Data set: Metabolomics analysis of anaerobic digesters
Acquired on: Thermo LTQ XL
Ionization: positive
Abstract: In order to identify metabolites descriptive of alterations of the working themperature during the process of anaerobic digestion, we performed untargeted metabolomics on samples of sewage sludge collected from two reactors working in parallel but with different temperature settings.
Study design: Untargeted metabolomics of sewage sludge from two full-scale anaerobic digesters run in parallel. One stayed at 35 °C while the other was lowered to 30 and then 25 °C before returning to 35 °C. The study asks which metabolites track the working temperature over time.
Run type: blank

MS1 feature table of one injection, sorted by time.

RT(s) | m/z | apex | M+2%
867 | 102.074 | 4.6e3 | -
868 | 88.075 | 6.6e4 | -
868 | 268.103 | 9.8e3 | -
868 | 82.970 | 5.7e3 | -
868 | 330.336 | 5.6e3 | -
868 | 172.152 | 5.0e3 | -
869 | 182.031 | 7.7e3 | -
869 | 277.104 | 5.9e3 | -
869 | 364.091 | 5.0e3 | -
870 | 165.109 | 5.6e4 | -
870 | 114.091 | 1.5e4 | -
870 | 193.143 | 4.6e3 | -
871 | 144.982 | 6.9e3 | -
872 | 118.086 | 2.1e5 | -
872 | 164.113 | 2.4e4 | -
872 | 286.121 | 1.1e4 | -
872 | 463.304 | 9.1e3 | -
872 | 411.322 | 6.5e3 | -
872 | 459.308 | 6.2e3 | -
874 | 268.097 | 1.5e4 | -
874 | 354.941 | 4.9e3 | -
875 | 81.044 | 1.3e4 | -
875 | 105.042 | 9.5e3 | -
875 | 65.019 | 7.9e3 | -
875 | 547.359 | 5.6e3 | -
875 | 438.378 | 5.1e3 | -
876 | 194.618 | 5.6e3 | -
876 | 155.087 | 6.7e3 | -
877 | 81.988 | 4.2e4 | -
877 | 164.116 | 7.1e3 | -
878 | 79.029 | 5.7e3 | -
878 | 399.999 | 5.6e3 | -
878 | 459.309 | 4.5e3 | -
880 | 118.086 | 2.9e5 | -
880 | 120.966 | 1.6e5 | -
880 | 146.093 | 1.0e4 | -
880 | 289.113 | 8.3e3 | -
880 | 95.060 | 7.0e3 | -
880 | 77.071 | 5.3e3 | -
881 | 96.921 | 1.8e4 | -
881 | 164.107 | 1.8e4 | -
881 | 325.072 | 1.4e4 | -
881 | 233.078 | 5.3e3 | -
882 | 60.044 | 2.4e5 | -
882 | 74.096 | 1.2e5 | -
882 | 256.973 | 9.7e3 | -
883 | 118.086 | 3.0e5 | -
883 | 176.139 | 2.2e5 | -
883 | 281.189 | 8.3e3 | -
883 | 503.376 | 6.2e3 | -
883 | 102.074 | 6.0e3 | -
883 | 591.386 | 5.6e3 | -
884 | 414.321 | 1.7e4 | -
884 | 124.095 | 8.3e3 | -
884 | 240.999 | 6.2e3 | -
885 | 391.284 | 8.3e3 | -
885 | 199.180 | 8.2e3 | -
886 | 287.117 | 8.3e4 | -
886 | 165.109 | 5.4e4 | -
886 | 243.287 | 8.2e3 | -
886 | 109.076 | 5.4e3 | -
886 | 164.049 | 4.6e3 | -
886 | 136.940 | 2.8e5 | -
886 | 101.071 | 1.6e5 | -
886 | 219.017 | 1.4e4 | -
886 | 114.091 | 1.1e4 | -
886 | 503.333 | 9.8e3 | -
886 | 177.142 | 9.7e3 | -
886 | 480.280 | 8.5e3 | -
886 | 158.985 | 4.5e3 | -
887 | 326.068 | 1.2e4 | -
887 | 151.096 | 8.8e3 | -
887 | 297.991 | 5.6e3 | -
888 | 64.015 | 3.5e5 | -
888 | 140.001 | 9.0e4 | -
888 | 438.378 | 7.0e3 | -
888 | 459.308 | 6.1e3 | -
888 | 124.086 | 5.8e3 | -
888 | 131.162 | 4.8e3 | -
889 | 165.109 | 5.3e4 | -
889 | 286.106 | 1.0e4 | -
889 | 263.178 | 9.9e3 | -
889 | 310.092 | 7.3e3 | -
889 | 217.104 | 6.3e3 | -
889 | 547.403 | 5.0e3 | -
890 | 101.071 | 1.4e5 | -
890 | 524.305 | 8.7e3 | -
890 | 114.091 | 8.5e3 | -
890 | 95.060 | 8.0e3 | -
890 | 288.117 | 6.7e3 | -
890 | 146.094 | 5.8e3 | -
892 | 60.044 | 2.3e5 | -
892 | 112.896 | 3.7e4 | -
892 | 398.002 | 1.4e4 | -
892 | 56.049 | 9.5e3 | -
892 | 411.321 | 5.1e3 | -
893 | 164.106 | 1.6e4 | -
893 | 391.224 | 6.5e3 | -
893 | 420.279 | 6.2e3 | -
894 | 287.117 | 8.2e4 | -
894 | 568.332 | 6.5e3 | -
894 | 164.171 | 5.3e3 | -
895 | 325.072 | 2.2e4 | -
895 | 286.108 | 8.2e3 | -
895 | 60.349 | 5.9e3 | -
896 | 82.052 | 6.2e3 | -
896 | 75.099 | 4.9e3 | -
897 | 178.125 | 2.0e4 | -
897 | 394.352 | 5.5e3 | -
897 | 172.152 | 4.9e3 | -
897 | 268.098 | 1.8e4 | -
897 | 166.113 | 9.8e3 | -
897 | 378.321 | 9.0e3 | -
897 | 139.914 | 8.3e3 | -
897 | 233.078 | 6.1e3 | -
898 | 136.940 | 2.9e5 | -
898 | 60.044 | 2.3e5 | -
898 | 480.279 | 7.0e3 | -
898 | 180.987 | 5.7e3 | -
899 | 98.918 | 7.8e3 | -
899 | 105.042 | 7.0e3 | -
899 | 364.091 | 6.6e3 | -
900 | 200.023 | 2.3e5 | -
900 | 119.090 | 5.2e3 | -
900 | 443.335 | 4.6e3 | -
900 | 164.049 | 4.5e3 | -
901 | 526.429 | 5.1e3 | -
902 | 164.106 | 2.0e4 | -
902 | 104.107 | 1.3e4 | -
902 | 309.098 | 7.8e3 | -
902 | 114.893 | 7.1e3 | -
902 | 64.016 | 5.9e3 | -
902 | 459.307 | 5.4e3 | -
903 | 156.042 | 6.9e3 | -
903 | 438.378 | 6.5e3 | -
903 | 77.071 | 4.8e3 | -
904 | 98.975 | 7.1e3 | -
905 | 199.180 | 6.9e3 | -
906 | 266.157 | 1.5e4 | -
906 | 146.094 | 5.8e3 | -
906 | 60.044 | 2.5e5 | -
906 | 164.116 | 1.1e4 | -
906 | 321.131 | 6.7e3 | -
906 | 391.224 | 5.6e3 | -
907 | 590.425 | 1.0e4 | -
907 | 82.970 | 4.8e3 | -
908 | 101.071 | 1.5e5 | -
908 | 326.067 | 1.5e4 | -
908 | 267.172 | 9.0e3 | -
909 | 178.125 | 1.6e4 | -
909 | 182.031 | 9.5e3 | -
909 | 524.305 | 9.3e3 | -
909 | 95.024 | 7.9e3 | -
909 | 155.154 | 6.3e3 | -
909 | 194.615 | 5.9e3 | -
910 | 463.305 | 6.7e3 | -
910 | 123.093 | 4.9e3 | -
911 | 118.086 | 1.9e5 | -
911 | 176.139 | 1.5e5 | -
911 | 326.067 | 1.4e4 | -
911 | 256.973 | 7.4e3 | -
911 | 354.941 | 6.8e3 | -
911 | 180.987 | 5.1e3 | -
912 | 297.991 | 7.1e3 | -
913 | 82.052 | 8.2e3 | -
913 | 547.403 | 5.8e3 | -
914 | 120.966 | 1.4e5 | -
914 | 117.113 | 3.4e4 | -
914 | 124.094 | 1.6e4 | -
914 | 568.331 | 6.6e3 | -
914 | 411.321 | 6.5e3 | -
914 | 399.999 | 6.3e3 | -
914 | 164.103 | 6.2e3 | -
915 | 286.120 | 1.7e4 | -
915 | 415.282 | 5.9e3 | -
915 | 217.104 | 4.9e3 | -
916 | 286.106 | 1.7e4 | -
916 | 212.086 | 1.2e4 | -
916 | 325.069 | 1.1e4 | -
916 | 151.096 | 7.1e3 | -
916 | 96.922 | 1.3e4 | -
916 | 193.142 | 4.6e3 | -
917 | 60.044 | 2.3e5 | -
917 | 79.029 | 7.9e3 | -
917 | 262.981 | 6.0e3 | -
918 | 165.109 | 5.2e4 | -
918 | 288.117 | 1.2e4 | -
918 | 459.350 | 6.3e3 | -
918 | 269.099 | 4.7e3 | -
919 | 309.098 | 5.7e3 | -
920 | 118.086 | 2.2e5 | -
920 | 164.171 | 4.8e3 | -
920 | 237.978 | 4.8e3 | -
921 | 81.988 | 4.6e4 | -
921 | 321.130 | 6.0e3 | -
921 | 98.975 | 5.7e3 | -
922 | 207.159 | 7.1e3 | -
922 | 364.091 | 4.6e3 | -
924 | 165.109 | 5.9e4 | -
924 | 286.107 | 1.3e4 | -
924 | 459.307 | 9.0e3 | -
924 | 95.024 | 7.4e3 | -
924 | 172.152 | 6.5e3 | -
924 | 155.087 | 5.2e3 | -
925 | 120.966 | 1.7e5 | -
926 | 123.091 | 3.4e5 | -
926 | 277.104 | 7.5e3 | -
926 | 155.154 | 6.7e3 | -
926 | 438.379 | 5.9e3 | -
926 | 547.360 | 5.3e3 | -
926 | 394.352 | 4.9e3 | -
926 | 60.044 | 2.4e5 | -
926 | 164.106 | 1.2e4 | -
927 | 114.091 | 1.3e4 | -
927 | 281.189 | 7.6e3 | -
927 | 195.122 | 7.4e3 | -
927 | 151.096 | 6.9e3 | -
927 | 213.934 | 6.3e3 | -
928 | 326.067 | 1.4e4 | -
929 | 118.086 | 2.2e5 | -
930 | 165.109 | 5.1e4 | -
930 | 182.032 | 6.6e3 | -
930 | 131.162 | 6.5e3 | -
930 | 164.119 | 5.1e3 | -
931 | 67.029 | 5.2e3 | -
932 | 59.059 | 1.9e4 | -
932 | 286.104 | 1.1e4 | -
932 | 436.254 | 7.1e3 | -
932 | 204.016 | 4.8e3 | -
933 | 60.044 | 2.6e5 | -
935 | 136.940 | 3.0e5 | -
935 | 114.893 | 9.6e3 | -
936 | 182.031 | 6.5e3 | -
936 | 186.995 | 6.2e3 | -
936 | 82.052 | 5.7e3 | -
937 | 140.001 | 1.0e5 | -
937 | 155.087 | 6.8e3 | -
937 | 240.999 | 6.2e3 | -
937 | 384.026 | 6.0e3 | -
937 | 146.094 | 7.2e3 | -
937 | 310.092 | 7.1e3 | -
938 | 391.284 | 1.1e4 | -
938 | 526.431 | 6.4e3 | -
938 | 237.978 | 5.4e3 | -
938 | 384.081 | 5.2e3 | -
939 | 268.098 | 1.6e4 | -
939 | 391.224 | 7.0e3 | -
939 | 56.049 | 6.6e3 | -
939 | 139.914 | 6.1e3 | -
939 | 164.140 | 4.7e3 | -
940 | 114.091 | 1.2e4 | -
941 | 165.109 | 4.9e4 | -
941 | 419.276 | 1.4e4 | -
942 | 117.113 | 2.8e4 | -
942 | 105.042 | 1.6e4 | -
943 | 120.966 | 2.2e5 | -
943 | 81.044 | 1.3e4 | -
943 | 243.287 | 7.9e3 | -
943 | 172.152 | 6.5e3 | -
943 | 346.052 | 5.7e3 | -
943 | 438.379 | 5.1e3 | -
944 | 136.940 | 2.9e5 | -
944 | 288.117 | 9.4e3 | -
944 | 213.934 | 5.7e3 | -
945 | 79.029 | 6.0e3 | -
945 | 321.131 | 5.8e3 | -
945 | 217.104 | 5.2e3 | -
946 | 165.109 | 6.4e4 | -
946 | 164.112 | 2.7e4 | -
946 | 79.990 | 1.7e4 | -
946 | 286.121 | 1.7e4 | -
946 | 286.107 | 1.4e4 | -
946 | 286.123 | 1.1e4 | -
946 | 164.049 | 4.7e3 | -
947 | 117.113 | 2.2e4 | -
947 | 59.054 | 6.3e3 | -
947 | 59.066 | 5.2e3 | -
948 | 325.073 | 2.0e4 | -
948 | 568.332 | 8.1e3 | -
948 | 480.280 | 7.1e3 | -
950 | 104.107 | 1.3e4 | -
950 | 463.302 | 1.0e4 | -
951 | 79.991 | 1.0e4 | -
952 | 309.099 | 8.4e3 | -
952 | 123.089 | 6.4e3 | -
952 | 394.353 | 4.5e3 | -
953 | 178.125 | 2.1e4 | -
953 | 164.106 | 1.8e4 | -
953 | 96.922 | 1.5e4 | -
953 | 391.225 | 8.1e3 | -
953 | 443.334 | 6.8e3 | -
954 | 119.089 | 7.6e3 | -
954 | 233.078 | 6.7e3 | -
954 | 267.172 | 5.7e3 | -
954 | 284.085 | 5.6e3 | -
955 | 263.178 | 8.6e3 | -
955 | 399.999 | 6.6e3 | -
955 | 61.047 | 5.5e3 | -
955 | 526.430 | 4.8e3 | -
956 | 286.106 | 1.2e4 | -
956 | 411.322 | 8.0e3 | -
957 | 281.189 | 8.4e3 | -
957 | 480.279 | 7.4e3 | -
957 | 144.982 | 6.0e3 | -
957 | 305.157 | 5.3e3 | -
957 | 96.921 | 2.1e4 | -
957 | 114.091 | 1.2e4 | -
958 | 146.094 | 1.4e4 | -
958 | 56.049 | 7.5e3 | -
959 | 60.044 | 2.5e5 | -
959 | 325.072 | 1.7e4 | -
959 | 114.893 | 9.4e3 | -
959 | 459.308 | 6.4e3 | -
959 | 77.071 | 6.1e3 | -
961 | 338.967 | 7.9e3 | -
961 | 95.024 | 7.7e3 | -
962 | 117.113 | 2.4e4 | -
962 | 139.989 | 4.5e3 | -
963 | 60.044 | 2.4e5 | -
963 | 243.287 | 6.9e3 | -
965 | 326.067 | 1.8e4 | -
965 | 194.612 | 7.2e3 | -
966 | 100.112 | 4.4e3 | -
967 | 136.940 | 3.3e5 | -
967 | 120.966 | 2.8e5 | -
967 | 60.044 | 2.3e5 | -
967 | 140.001 | 1.1e5 | -
967 | 165.109 | 5.8e4 | -
967 | 105.042 | 2.4e4 | -
967 | 384.025 | 7.1e3 | -
967 | 217.104 | 6.7e3 | -
967 | 172.152 | 5.1e3 | -
967 | 547.403 | 4.6e3 | -
968 | 83.060 | 8.9e3 | -
968 | 281.189 | 6.7e3 | -
969 | 176.139 | 1.2e5 | -
969 | 288.117 | 1.1e4 | -
969 | 182.031 | 9.2e3 | -
969 | 438.378 | 8.2e3 | -
969 | 95.060 | 7.1e3 | -
969 | 503.377 | 6.3e3 | -
970 | 165.109 | 5.8e4 | -
970 | 391.224 | 6.8e3 | -
970 | 378.321 | 6.2e3 | -
971 | 164.107 | 2.1e4 | -
971 | 286.107 | 1.5e4 | -
973 | 459.351 | 5.3e3 | -
974 | 164.171 | 6.0e3 | -
975 | 123.091 | 3.3e5 | -
975 | 112.896 | 2.7e4 | -
976 | 309.098 | 1.3e4 | -
976 | 321.131 | 8.0e3 | -
976 | 256.973 | 7.7e3 | -
976 | 360.958 | 5.6e3 | -
977 | 286.121 | 2.0e4 | -
977 | 288.119 | 9.2e3 | -
977 | 289.113 | 7.4e3 | -
977 | 155.087 | 6.0e3 | -
977 | 199.180 | 9.8e3 | -
977 | 155.154 | 7.2e3 | -
977 | 384.082 | 6.3e3 | -
977 | 482.405 | 5.5e3 | -
978 | 98.919 | 9.4e3 | -
978 | 438.379 | 6.6e3 | -
979 | 120.966 | 2.7e5 | -
979 | 268.097 | 2.0e4 | -
979 | 281.189 | 6.2e3 | -
979 | 82.052 | 5.8e3 | -
979 | 59.053 | 5.2e3 | -
979 | 213.934 | 5.0e3 | -
979 | 59.067 | 5.0e3 | -
980 | 117.113 | 2.9e4 | -
980 | 124.086 | 9.2e3 | -
981 | 60.044 | 2.6e5 | -
981 | 267.172 | 6.0e3 | -
981 | 164.100 | 4.7e3 | -
982 | 114.091 | 1.1e4 | -
982 | 263.178 | 6.7e3 | -
983 | 136.940 | 3.2e5 | -
983 | 56.049 | 8.4e3 | -
984 | 98.975 | 7.2e3 | -
984 | 217.104 | 6.1e3 | -
985 | 104.107 | 2.0e4 | -
986 | 338.968 | 7.6e3 | -
986 | 95.024 | 5.3e3 | -
986 | 67.029 | 4.5e3 | -
987 | 165.109 | 5.3e4 | -
987 | 95.060 | 5.3e3 | -
987 | 179.035 | 4.9e3 | -
988 | 268.103 | 1.1e4 | -
989 | 136.940 | 3.1e5 | -
989 | 277.104 | 9.0e3 | -
990 | 120.966 | 3.1e5 | -
990 | 80.948 | 8.8e3 | -
991 | 165.109 | 5.2e4 | -
991 | 590.425 | 8.9e3 | -
991 | 360.958 | 8.7e3 | -
991 | 82.052 | 7.3e3 | -
992 | 104.992 | 1.7e5 | -
992 | 60.057 | 1.1e4 | -
